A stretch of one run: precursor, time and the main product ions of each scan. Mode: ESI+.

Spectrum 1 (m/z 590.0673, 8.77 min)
137.0614, 7
145.1011, 9
152.1188, 8
179.0813, 6
205.1523, 6
207.1398, 13
213.1126, 6
254.8268, 8
291.1887, 7
295.2354, 6
307.1854, 21
307.2990, 6
308.2092, 11
309.3226, 7
331.2098, 7
347.0814, 8
351.2167, 8
389.1611, 6
391.2871, 7
393.2047, 6
398.2670, 6
450.4119, 7
496.3748, 9
526.4320, 6
540.9820, 6
571.3848, 8
587.3037, 9
587.3232, 11
587.4221, 28
587.5460, 100
588.3224, 6
588.3447, 7
588.4047, 14
588.4457, 7
588.5518, 50
590.0662, 19

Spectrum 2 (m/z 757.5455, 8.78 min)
117.0953, 4
121.0706, 4
127.1089, 4
133.0843, 6
157.1023, 4
166.1283, 3
182.1226, 4
203.0850, 3
215.0944, 3
217.0984, 4
227.1897, 4
271.2341, 3
279.2263, 5
281.1354, 3
307.2733, 3
309.2735, 4
315.1204, 4
347.1670, 4
349.1177, 4
402.2379, 5
411.3646, 5
433.3094, 5
501.2874, 5
523.2881, 4
595.3551, 3
665.3980, 4
698.5421, 3
704.4531, 4
709.4469, 5
753.5199, 5
753.6045, 3
753.9491, 3
754.4965, 9
755.0066, 7
755.5009, 11
757.5475, 100

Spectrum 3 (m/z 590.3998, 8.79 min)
79.0559, 10
108.0856, 9
109.1037, 6
123.1182, 8
157.1137, 10
175.1322, 6
210.0807, 10
218.1790, 8
249.1566, 7
255.1705, 9
262.0247, 8
282.8124, 7
302.2033, 7
307.1891, 49
308.1946, 21
372.2405, 6
377.3514, 7
402.7269, 7
447.3664, 8
449.7551, 9
452.9725, 7
455.2691, 8
458.3071, 7
510.3254, 8
516.3403, 7
516.9294, 7
531.2533, 9
547.6321, 6
570.0181, 10
586.4135, 10
587.5542, 100
587.7150, 7
588.2989, 7
588.5527, 38
588.7129, 10
590.4016, 59

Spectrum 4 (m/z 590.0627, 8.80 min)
95.0792, 7
112.0281, 7
143.1162, 9
151.1126, 8
173.0664, 7
187.1088, 8
235.1216, 7
253.0424, 9
268.8204, 9
293.1752, 8
307.1865, 14
308.1895, 7
311.2849, 9
317.1651, 19
318.6958, 7
331.2150, 9
366.2370, 10
404.2814, 9
411.3698, 8
413.3668, 7
440.0543, 10
467.8158, 13
503.3213, 10
505.3097, 7
529.4681, 8
542.5020, 8
586.8840, 11
587.4304, 16
587.5488, 100
587.9111, 7
588.4199, 24
588.4932, 10
588.5486, 45
590.0639, 94

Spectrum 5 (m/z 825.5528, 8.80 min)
89.0624, 8
109.0659, 8
175.1296, 7
178.0982, 10
179.1072, 7
190.8992, 8
191.1001, 9
203.0603, 9
293.2301, 9
295.2143, 8
307.2654, 14
309.2763, 20
310.2814, 12
324.2530, 7
474.2501, 7
505.2942, 8
582.0361, 7
655.3167, 9
744.4902, 11
747.3943, 8
766.3052, 9
774.4883, 9
777.4687, 10
778.0582, 8
793.5442, 8
806.5513, 9
821.4929, 10
821.6234, 7
822.0416, 10
822.5352, 8
822.6076, 11
823.4936, 10
823.5889, 13
823.6462, 9
824.0485, 8
825.5411, 100

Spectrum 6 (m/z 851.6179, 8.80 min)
117.0916, 16
118.0910, 10
175.1315, 53
204.1562, 14
233.1757, 43
251.1406, 17
253.0322, 10
267.1823, 11
279.1562, 10
283.2683, 11
287.1288, 14
291.2144, 14
308.1401, 10
309.2330, 11
309.2721, 12
309.2986, 14
349.2529, 17
360.2310, 11
383.2571, 23
416.3151, 12
571.4021, 11
729.9728, 10
745.1618, 11
767.9953, 15
768.5032, 12
797.8375, 10
819.5477, 10
847.5602, 94
847.9189, 12
848.0532, 100
848.5589, 33
848.6179, 12
849.0524, 15
849.1083, 13
849.5543, 23
850.0436, 12

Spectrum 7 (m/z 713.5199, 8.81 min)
85.1006, 6
109.0925, 6
162.0665, 7
177.1144, 7
181.1560, 6
207.8742, 8
213.1050, 7
227.1248, 8
252.8192, 7
278.0818, 6
281.2198, 10
283.2589, 9
334.9765, 6
343.2500, 7
348.2344, 6
357.2623, 9
371.2348, 6
373.9401, 8
435.2383, 6
441.4171, 7
457.2302, 6
476.7327, 7
491.2958, 11
507.3856, 6
510.6552, 8
515.4019, 6
547.1109, 6
582.7196, 7
583.4211, 6
670.4317, 6
697.5492, 7
710.4645, 17
710.9578, 12
711.4793, 18
711.5463, 11
713.5178, 100

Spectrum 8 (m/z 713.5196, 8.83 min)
128.0611, 6
129.0501, 6
182.0439, 6
185.1902, 5
228.1815, 6
233.1667, 6
239.2349, 6
287.1448, 5
301.1497, 7
307.2712, 19
309.2736, 7
329.1547, 5
344.2210, 8
391.7524, 5
400.2012, 6
428.3612, 5
433.2126, 5
438.3033, 7
458.2093, 6
480.3263, 5
483.0045, 5
484.2095, 5
493.2984, 5
552.2512, 6
661.4927, 5
682.9363, 7
693.1454, 7
701.9750, 7
705.0970, 5
710.4765, 17
710.9774, 11
711.3735, 8
711.4286, 6
711.5424, 10
711.9655, 5
713.5106, 100

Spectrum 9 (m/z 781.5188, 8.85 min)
117.0867, 12
133.0871, 14
169.0969, 9
171.0963, 10
179.9646, 12
190.1363, 10
281.0506, 13
283.2470, 13
288.9953, 10
301.2581, 11
307.2542, 13
309.2765, 18
316.2280, 10
320.8096, 11
323.2619, 11
373.0949, 18
418.2308, 11
430.0916, 9
483.3615, 15
485.4233, 9
501.2850, 12
545.3961, 9
680.3416, 9
691.4840, 9
711.4179, 11
740.9052, 11
763.5750, 9
767.8098, 10
777.5236, 10
777.6085, 10
778.5327, 17
779.0309, 13
779.4843, 47
779.5344, 28
780.0115, 15
781.5098, 100

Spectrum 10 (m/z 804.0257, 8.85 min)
133.0880, 14
184.0798, 8
205.1162, 12
211.1637, 9
215.1364, 10
265.2522, 10
283.2632, 9
284.8052, 11
285.2770, 9
307.2610, 13
309.2815, 29
322.2131, 12
323.2537, 17
327.2033, 11
335.2691, 9
347.2065, 9
361.1857, 12
419.2336, 9
469.3575, 9
482.3963, 10
588.8276, 9
717.4266, 13
722.5049, 9
747.5309, 12
759.7145, 11
760.5587, 9
765.3906, 11
774.8293, 13
799.9615, 9
800.5331, 22
800.9807, 11
801.5504, 84
801.7012, 10
802.0146, 9
802.5244, 54
804.0298, 100

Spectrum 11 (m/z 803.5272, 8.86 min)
89.0579, 13
133.1037, 11
141.1248, 11
184.0725, 11
189.1141, 10
221.1532, 12
222.1240, 10
233.1694, 11
261.1011, 11
268.8206, 10
275.2028, 10
307.2610, 29
309.2806, 18
309.3067, 16
324.2624, 23
409.2650, 11
487.8230, 10
506.3362, 11
524.3519, 10
572.5338, 11
634.3664, 10
711.5412, 11
738.0151, 10
784.0366, 12
788.5450, 10
799.5367, 23
800.0154, 12
800.5083, 42
800.5833, 13
801.2911, 10
801.4304, 11
801.4996, 25
801.5555, 67
801.6550, 10
803.5286, 100

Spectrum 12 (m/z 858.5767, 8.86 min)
115.0767, 14
117.0909, 26
133.0885, 12
137.1033, 11
157.1258, 11
175.1320, 27
186.1230, 14
195.1354, 13
206.1384, 12
214.1385, 18
215.1433, 16
233.1798, 20
236.2445, 11
244.1649, 32
265.2445, 11
286.8673, 12
309.2741, 22
448.3231, 11
467.3390, 11
476.3266, 14
561.3442, 14
706.4350, 14
720.4824, 11
778.0054, 11
825.5535, 11
836.0798, 15
836.5696, 12
854.5898, 12
855.0564, 16
855.4344, 14
855.5833, 12
856.0564, 18
856.6464, 15
856.9689, 12
857.0674, 18
858.5762, 100

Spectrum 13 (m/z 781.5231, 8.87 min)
131.0711, 6
233.1724, 8
279.1967, 8
283.1566, 7
283.2643, 10
285.0170, 7
298.1657, 6
307.2702, 17
308.2621, 7
309.2815, 19
364.2816, 7
428.2358, 6
446.1197, 11
479.3262, 6
537.1725, 8
577.0794, 7
678.9265, 8
720.0818, 6
721.0676, 6
729.0071, 9
762.0139, 7
773.0228, 6
773.4728, 7
777.5446, 12
778.0405, 10
778.4883, 9
778.5624, 7
778.6116, 7
778.8560, 6
779.4993, 22
779.5780, 6
779.9108, 8
779.9948, 19
781.5138, 100

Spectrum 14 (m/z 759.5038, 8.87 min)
127.1135, 8
143.1066, 8
166.1283, 8
178.0702, 10
235.1281, 8
307.2661, 18
309.2797, 49
310.2802, 16
310.8215, 7
311.1898, 8
311.3088, 11
337.1604, 7
345.2263, 8
405.2181, 8
461.2209, 8
463.3378, 7
471.0376, 8
475.3018, 14
501.2827, 9
509.6649, 9
599.4191, 7
624.5235, 10
664.4864, 9
670.4370, 8
673.4516, 9
702.7808, 11
746.5830, 8
755.5182, 9
755.9930, 10
756.4752, 15
756.5058, 12
757.0261, 21
757.3680, 10
757.4126, 8
757.5410, 54
759.5132, 100

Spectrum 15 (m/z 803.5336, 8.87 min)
86.0955, 10
101.0580, 9
127.1099, 10
133.0848, 15
151.0903, 10
184.0695, 11
199.1320, 10
307.2673, 27
309.2774, 27
321.2428, 11
323.2710, 9
326.9869, 9
336.9671, 10
352.2130, 13
371.1660, 14
388.2008, 8
444.2182, 9
521.2584, 8
525.3536, 11
526.3828, 15
565.3812, 9
621.3411, 9
645.5046, 8
664.4580, 10
711.4854, 10
736.8629, 10
760.9426, 10
762.2598, 10
796.2296, 11
799.3511, 9
799.5308, 15
800.5652, 24
801.0701, 12
801.5333, 29
802.0184, 8
803.5377, 100

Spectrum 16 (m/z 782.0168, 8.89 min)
145.1227, 12
231.1554, 10
259.2156, 9
285.0100, 14
299.2959, 11
305.1864, 11
307.2706, 14
309.2783, 30
323.2577, 11
326.2268, 9
329.8627, 10
355.2820, 10
452.7416, 11
481.3432, 12
501.3039, 10
529.3933, 12
549.4858, 10
606.8740, 9
611.3073, 10
652.4267, 9
702.4921, 8
708.4592, 8
730.9780, 10
743.2938, 10
745.9645, 9
758.1089, 10
762.5835, 8
775.1732, 10
778.5272, 24
779.5258, 18
780.0402, 15
780.1529, 9
780.4991, 48
782.0117, 100

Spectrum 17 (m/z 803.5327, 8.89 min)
86.0971, 9
157.1218, 8
193.0630, 15
219.2051, 10
259.1176, 9
262.0940, 8
291.1932, 8
306.2054, 9
307.6867, 9
309.2726, 10
311.2275, 8
335.0152, 9
349.2115, 9
435.2717, 9
479.3448, 8
495.2963, 8
528.4145, 9
667.7839, 9
687.4480, 9
689.5068, 11
715.4728, 14
725.0138, 9
750.4976, 11
754.9964, 11
756.5287, 8
771.4302, 8
790.5033, 10
792.0229, 9
799.9528, 15
800.0046, 11
800.5126, 17
800.5559, 24
801.5540, 35
801.8991, 11
802.0205, 14
803.5311, 100

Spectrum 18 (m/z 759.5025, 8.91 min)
80.9537, 5
117.0893, 6
133.0874, 14
137.1062, 5
149.1362, 7
151.1157, 6
159.1035, 6
218.1360, 5
227.1727, 5
246.2468, 5
263.1747, 6
279.1014, 6
305.1595, 5
307.2564, 6
309.2810, 28
327.1447, 5
387.1988, 5
422.2993, 6
483.2812, 6
486.9731, 5
501.2892, 9
557.3024, 5
693.4589, 6
697.4492, 6
744.5495, 5
748.9993, 6
755.4547, 7
755.5586, 7
756.1339, 6
756.5009, 8
756.9991, 8
757.4420, 7
757.5138, 27
757.7432, 9
759.5018, 100

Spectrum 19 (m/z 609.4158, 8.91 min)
81.0292, 6
117.0940, 12
163.1189, 7
172.1275, 8
181.0813, 7
181.1147, 9
190.9021, 9
215.1492, 9
216.1505, 6
231.0999, 6
233.0184, 9
241.1501, 8
247.8362, 9
253.2174, 6
280.2027, 7
295.0713, 7
298.1093, 8
309.2308, 8
349.1531, 14
352.2135, 9
359.1917, 6
425.3500, 6
428.9499, 6
464.2030, 6
468.2338, 6
558.0118, 7
588.4930, 6
603.3311, 6
606.0321, 12
606.4278, 7
606.4613, 10
607.3057, 8
607.3940, 12
607.4456, 10
609.4089, 100

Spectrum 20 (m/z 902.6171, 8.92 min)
101.0670, 7
117.0959, 6
121.1037, 6
124.0814, 7
185.1197, 8
291.1956, 11
307.2712, 8
351.2395, 8
361.1667, 8
395.2069, 7
447.2979, 8
473.2911, 6
478.0346, 7
650.3355, 6
737.4887, 13
749.4756, 6
760.9785, 9
802.5320, 7
819.0317, 7
824.5223, 9
825.0229, 6
826.0390, 14
843.5498, 7
846.8813, 6
852.5790, 12
865.7078, 6
898.5373, 11
898.6174, 7
898.8738, 8
899.0485, 19
899.5773, 8
899.6259, 18
900.1255, 8
900.5569, 9
901.0294, 6
902.6194, 100

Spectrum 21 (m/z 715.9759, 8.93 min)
182.9890, 16
189.1645, 13
192.1081, 13
203.1715, 13
247.8317, 14
263.2376, 15
265.1917, 15
280.8411, 15
283.2638, 17
307.2713, 25
309.2805, 74
310.2810, 19
311.2880, 13
361.2419, 14
373.2214, 13
507.2620, 13
550.3016, 14
569.3320, 13
604.3624, 18
658.3680, 13
669.3744, 14
687.4825, 13
712.4632, 15
712.7938, 35
713.0016, 15
713.4678, 42
713.5017, 56
713.8756, 15
713.9630, 26
715.9777, 100

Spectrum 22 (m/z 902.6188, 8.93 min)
191.0286, 6
196.1633, 5
207.1419, 5
210.0625, 5
231.0386, 5
269.1460, 5
382.1796, 5
405.9290, 6
407.0475, 6
509.3273, 6
541.2623, 6
545.4099, 5
578.3401, 5
644.4285, 5
721.7821, 5
733.5521, 5
737.4884, 5
801.5401, 5
817.0316, 6
823.0498, 5
824.5312, 11
825.5688, 5
848.1807, 6
892.6359, 6
898.6008, 6
898.6180, 8
899.0755, 5
899.1812, 5
899.6507, 15
900.0618, 5
900.1490, 8
900.2358, 12
900.5735, 6
900.6174, 9
901.0964, 7
902.6230, 100

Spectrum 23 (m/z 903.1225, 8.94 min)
117.0918, 5
140.1145, 5
154.9678, 5
175.1335, 13
185.1249, 6
197.1147, 6
215.1360, 6
244.1676, 9
299.1884, 6
317.8848, 5
418.8022, 6
431.2289, 5
557.3832, 5
567.9191, 5
605.5494, 5
737.4768, 4
781.9821, 5
811.0109, 6
824.5334, 5
825.0311, 7
848.5583, 7
884.8469, 5
885.9746, 5
898.8404, 6
899.0872, 5
899.1449, 4
899.5756, 10
899.6343, 18
900.0144, 4
900.0857, 7
900.1343, 7
900.5994, 17
901.1137, 6
901.4564, 7
901.6199, 52
903.1204, 100

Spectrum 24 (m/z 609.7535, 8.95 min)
111.0803, 42
135.1197, 32
137.0652, 29
147.0817, 32
162.0277, 40
209.0602, 31
242.1641, 42
247.8272, 58
248.1653, 29
254.1923, 29
281.1453, 29
321.1500, 42
333.1950, 32
345.1728, 29
349.1985, 33
370.8738, 32
371.3761, 32
392.8260, 36
396.8180, 31
423.2010, 31
438.2802, 40
457.2187, 46
505.5406, 49
509.3324, 33
548.2668, 29
552.3089, 33
561.7649, 42
588.5280, 29
592.5211, 51
606.2818, 36
607.4105, 69
607.4581, 100
608.0585, 31

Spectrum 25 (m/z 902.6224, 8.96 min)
195.1503, 4
262.1948, 3
288.0429, 3
298.2158, 5
309.1890, 3
309.2827, 11
441.3279, 3
517.2432, 4
632.4372, 3
680.9568, 3
728.4719, 4
735.8856, 3
736.4639, 4
743.5375, 3
767.2833, 4
771.5344, 4
825.0948, 3
837.2073, 4
838.0515, 3
844.7448, 4
865.6350, 3
891.4396, 4
891.6176, 4
891.6945, 3
898.6100, 4
898.6704, 7
898.9622, 3
899.0041, 4
899.1205, 3
899.6446, 8
899.9752, 3
900.1472, 8
900.6026, 4
900.6509, 13
901.0831, 3
902.6228, 100

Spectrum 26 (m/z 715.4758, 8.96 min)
89.0651, 6
101.0991, 7
110.0749, 8
115.0713, 8
209.1263, 6
215.1339, 7
224.1693, 7
234.1846, 6
245.1434, 10
277.0627, 6
301.2734, 8
309.2759, 14
320.9538, 7
362.2053, 6
367.3683, 7
402.2569, 7
405.2099, 7
413.3601, 7
421.2508, 7
459.2579, 10
461.2960, 10
535.1850, 6
636.4459, 9
704.4551, 6
711.5651, 9
711.8834, 7
712.4661, 9
712.5253, 8
712.9800, 6
713.2359, 9
713.4991, 14
713.5613, 6
715.4759, 100

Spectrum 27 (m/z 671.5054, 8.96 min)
82.0734, 8
87.0449, 13
97.0954, 11
161.1177, 8
165.0225, 10
216.1452, 9
245.1948, 10
249.1079, 7
263.2361, 10
283.2581, 34
289.7319, 9
301.1805, 8
307.1868, 12
307.2635, 14
308.2624, 11
309.2779, 14
343.1794, 16
355.2361, 9
375.2118, 9
409.3467, 9
413.2200, 10
413.2480, 8
435.2574, 10
522.3368, 11
532.3427, 8
595.3209, 9
601.3883, 8
612.8427, 11
630.0468, 8
631.4362, 8
668.4351, 17
668.6595, 9
669.4946, 16
669.5392, 18
671.5047, 100

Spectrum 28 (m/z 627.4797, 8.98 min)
87.0460, 5
89.0565, 6
130.0676, 5
140.0669, 7
158.9674, 5
175.1254, 6
185.9483, 10
188.9647, 5
190.9021, 12
209.0044, 10
215.1433, 8
246.2333, 7
247.9318, 10
267.1302, 7
270.9914, 6
283.2697, 6
354.9359, 6
357.1573, 6
374.2676, 6
393.9845, 9
395.9857, 7
415.9857, 5
456.9988, 7
457.9987, 7
535.3491, 6
560.0242, 8
622.0450, 7
623.0139, 7
624.0364, 100
624.4197, 5
624.7156, 6
624.9174, 10
625.0321, 11
625.3148, 5
625.4225, 8
627.4808, 80

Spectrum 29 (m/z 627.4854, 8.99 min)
127.1136, 5
190.9034, 5
191.8936, 7
204.9755, 6
246.9225, 6
247.9357, 5
282.2816, 5
287.9400, 8
307.9615, 5
317.1742, 5
331.9713, 5
345.2108, 7
349.9609, 10
355.9312, 5
367.3506, 5
368.3631, 6
390.8516, 8
394.0094, 6
398.2796, 7
477.9964, 7
479.9782, 7
542.0118, 17
559.0167, 5
560.0280, 7
596.9989, 5
623.0323, 11
623.6541, 5
624.0370, 100
624.4318, 8
624.4740, 10
624.9167, 5
625.0386, 16
625.2701, 8
625.3177, 7
625.4732, 9
627.4860, 56

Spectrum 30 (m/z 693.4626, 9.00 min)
117.0506, 7
123.1155, 13
159.1129, 7
190.9044, 12
217.1401, 9
227.1150, 7
262.2502, 6
263.2074, 9
265.2386, 6
293.1950, 8
298.8732, 7
309.2783, 13
310.2971, 6
311.3107, 6
313.2263, 8
323.2647, 6
358.8226, 10
420.2963, 7
447.2941, 7
457.7263, 6
525.3765, 8
532.8446, 6
609.4796, 6
676.4136, 7
690.5826, 6
691.1231, 6
691.4473, 19
691.4918, 22
691.5437, 15
691.5884, 8
691.6477, 6
693.4663, 100

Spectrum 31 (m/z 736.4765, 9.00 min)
81.0183, 17
83.0882, 20
109.1082, 21
133.1000, 18
149.0847, 16
175.1317, 17
178.1249, 23
206.1368, 15
231.1353, 28
249.1397, 20
282.2763, 18
307.2739, 48
309.2744, 16
325.2720, 16
327.2982, 20
367.3611, 19
403.1925, 20
411.3551, 16
417.3146, 16
419.3383, 19
459.2948, 18
531.7896, 15
622.0389, 20
653.4036, 21
654.9728, 16
693.0733, 15
696.2383, 20
732.8171, 22
732.9943, 21
733.4499, 30
733.4872, 23
733.5605, 40
734.4393, 26
734.5277, 16
736.4864, 100

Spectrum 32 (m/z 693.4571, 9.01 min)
112.0822, 5
129.0880, 5
132.0510, 5
133.1008, 5
167.1205, 8
185.0695, 6
247.2381, 9
247.8301, 5
283.2671, 5
298.1870, 5
300.2820, 5
307.2638, 9
309.2808, 7
356.2029, 7
358.8082, 8
379.2402, 7
405.2351, 5
429.1337, 5
522.2946, 5
569.9957, 5
639.4284, 7
648.0938, 6
690.4518, 12
690.9731, 8
691.4788, 12
691.5399, 12
693.4648, 100

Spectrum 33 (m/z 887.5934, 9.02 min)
113.0957, 10
117.0885, 11
175.1331, 22
207.1259, 10
215.1376, 17
233.1816, 18
234.8362, 12
243.1560, 16
261.7058, 12
273.1648, 11
291.2674, 11
296.2332, 10
307.2626, 10
309.2814, 10
313.1887, 13
441.2802, 10
466.8001, 10
525.2869, 10
560.1897, 10
601.4536, 11
682.1815, 11
714.4449, 10
715.9633, 9
722.4859, 12
735.4079, 10
859.4477, 9
864.5878, 30
868.6040, 10
869.4521, 11
881.8285, 9
883.6931, 11
884.1656, 11
884.6356, 13
885.5704, 9
885.6226, 37
887.6001, 100

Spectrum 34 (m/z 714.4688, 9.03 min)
115.0728, 18
121.0273, 20
153.1383, 17
164.1550, 14
185.1117, 17
205.0849, 17
215.1635, 18
233.2283, 16
270.0538, 14
273.1836, 16
282.2790, 19
284.8175, 14
307.2583, 16
307.2867, 21
309.2786, 30
311.2405, 19
323.2499, 20
334.1661, 20
361.2341, 18
388.2526, 17
421.3860, 19
435.2325, 16
451.2515, 15
507.3347, 14
545.8694, 14
553.2088, 14
578.3373, 14
691.1550, 16
695.4780, 30
698.4007, 16
698.6179, 18
711.4656, 44
711.5612, 33
712.4938, 24
712.9621, 17
714.4708, 100

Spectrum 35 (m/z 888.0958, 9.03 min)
118.0952, 25
125.0790, 20
214.0558, 15
215.1423, 39
223.0925, 19
227.2026, 21
259.1892, 15
265.1124, 16
266.2589, 22
283.2640, 17
302.2050, 31
309.2806, 20
317.1703, 17
328.2391, 18
389.2413, 21
450.2661, 18
564.3794, 25
589.0422, 21
627.4651, 19
715.4808, 17
763.9619, 17
801.5279, 18
803.5425, 20
813.2517, 21
847.3605, 18
859.5434, 16
864.5903, 19
865.1046, 30
872.9402, 17
882.5875, 21
884.0939, 28
884.6039, 35
885.5623, 20
885.6437, 34
886.5925, 34
888.0963, 100

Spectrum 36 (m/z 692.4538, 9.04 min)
83.0763, 11
117.0929, 21
141.1283, 12
149.1342, 10
190.8990, 19
191.9011, 10
195.1148, 12
203.0548, 10
208.9121, 25
275.2396, 10
308.2025, 14
309.2772, 28
310.1953, 11
311.2112, 10
311.3076, 12
322.2223, 15
324.2642, 11
341.1082, 13
347.7913, 11
367.3575, 10
377.9063, 14
380.7779, 10
387.2872, 10
395.1693, 13
399.2826, 10
419.2401, 20
435.2149, 10
468.4160, 10
524.3315, 10
607.3784, 11
629.1012, 11
680.7673, 13
689.4840, 23
689.5123, 20
690.5287, 16
692.4529, 100

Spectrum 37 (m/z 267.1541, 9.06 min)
115.0775, 6
120.0923, 7
150.0978, 7
173.1013, 6
202.1634, 8
209.1163, 6
249.1324, 10
251.1269, 5
267.1570, 100

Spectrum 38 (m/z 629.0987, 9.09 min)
108.0886, 6
124.0858, 9
175.1281, 7
190.9045, 21
197.0811, 6
206.0928, 8
208.9123, 10
227.8093, 9
255.1424, 6
309.2849, 8
310.2932, 8
317.1719, 6
320.1910, 6
337.2094, 7
340.2298, 6
363.2170, 6
399.2115, 6
437.2206, 6
437.7571, 7
481.2016, 8
503.1999, 7
589.5201, 7
596.4111, 6
619.3934, 9
626.0826, 6
626.4229, 27
626.9374, 7
627.2886, 19
627.3366, 15
627.3749, 10
627.4277, 45
627.5306, 6
629.0922, 100

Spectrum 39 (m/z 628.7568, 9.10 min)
117.0944, 12
155.0961, 5
157.1521, 6
175.1363, 7
189.1104, 5
190.1232, 7
190.9034, 5
204.1586, 5
243.1543, 5
244.1732, 6
264.8506, 5
265.0917, 6
277.2346, 5
290.8311, 5
307.2695, 7
309.1441, 5
309.2747, 6
348.1852, 5
441.3020, 6
445.1076, 6
451.3250, 7
503.3083, 5
533.0917, 6
541.3484, 5
617.7449, 6
625.0541, 5
625.2939, 7
625.3464, 6
625.8074, 5
626.3232, 10
626.4180, 18
626.9167, 8
628.7558, 100

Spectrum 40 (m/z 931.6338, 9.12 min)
94.0741, 7
101.0671, 7
117.0934, 7
133.1019, 8
216.0944, 6
227.1971, 7
325.2233, 7
335.2206, 6
384.7674, 10
466.0615, 6
471.2386, 7
503.3228, 8
564.3673, 12
587.4150, 6
659.2086, 7
722.9681, 6
751.1321, 8
761.4969, 7
765.0153, 7
776.7703, 6
779.9457, 7
782.1266, 6
831.5599, 6
842.5199, 6
845.5480, 17
855.0099, 6
901.6083, 6
925.4171, 7
927.6571, 18
928.6619, 6
928.9015, 8
928.9663, 8
929.4435, 12
929.6141, 20
929.6815, 10
931.6378, 100
